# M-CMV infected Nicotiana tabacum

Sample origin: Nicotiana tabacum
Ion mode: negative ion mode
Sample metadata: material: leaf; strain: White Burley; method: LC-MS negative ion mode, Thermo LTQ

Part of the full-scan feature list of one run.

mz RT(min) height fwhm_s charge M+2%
860.8 0.64 3.8e3 3 - -
774.8 0.64 3.8e3 5 - -
459.9 0.64 3.8e3 3 - -
843.9 0.64 3.7e3 4 - -
729.9 0.64 3.7e3 2 - -
612.9 0.64 3.6e3 3 - -
411.7 0.64 3.6e3 2 - -
674.7 0.64 3.6e3 3 - -
725.8 0.64 3.4e3 3 - -
753.2 0.64 3.4e3 6 - -
479.9 0.64 3.4e3 2 - -
422.7 0.64 3.2e3 4 - -
412.7 0.64 3.1e3 3 - -
780.1 0.64 3.1e3 4 - -
534.8 0.64 3.0e3 4 - -
660.9 0.64 2.9e3 2 - -
653.8 0.64 2.8e3 6 - -
515.9 0.64 2.8e3 5 - -
764.7 0.64 2.7e3 6 - -
624.8 0.64 2.7e3 2 - -
880.9 0.64 2.6e3 2 - -
864.6 0.64 2.3e3 3 - -
530.8 0.64 2.3e3 6 - -
544.9 0.64 2.2e3 2 - -
538.7 0.64 7.1e3 3 - -
539.8 0.64 6.2e3 3 - -
801.8 0.64 5.3e3 4 - -
741.6 0.64 4.9e3 2 - -
650.6 0.64 4.7e3 4 1 -
831.9 0.64 4.7e3 3 1 -
576.7 0.64 4.6e3 3 - -
639.6 0.64 4.6e3 2 - -
775.9 0.64 4.4e3 4 1 -
560.8 0.64 4.2e3 2 - -
710.7 0.64 4.1e3 5 - -
687.1 0.64 4.1e3 2 - -
889.2 0.64 4.1e3 3 - -
638.7 0.64 4.1e3 3 - -
825.6 0.64 4.0e3 2 - -
844.8 0.64 4.0e3 3 - -
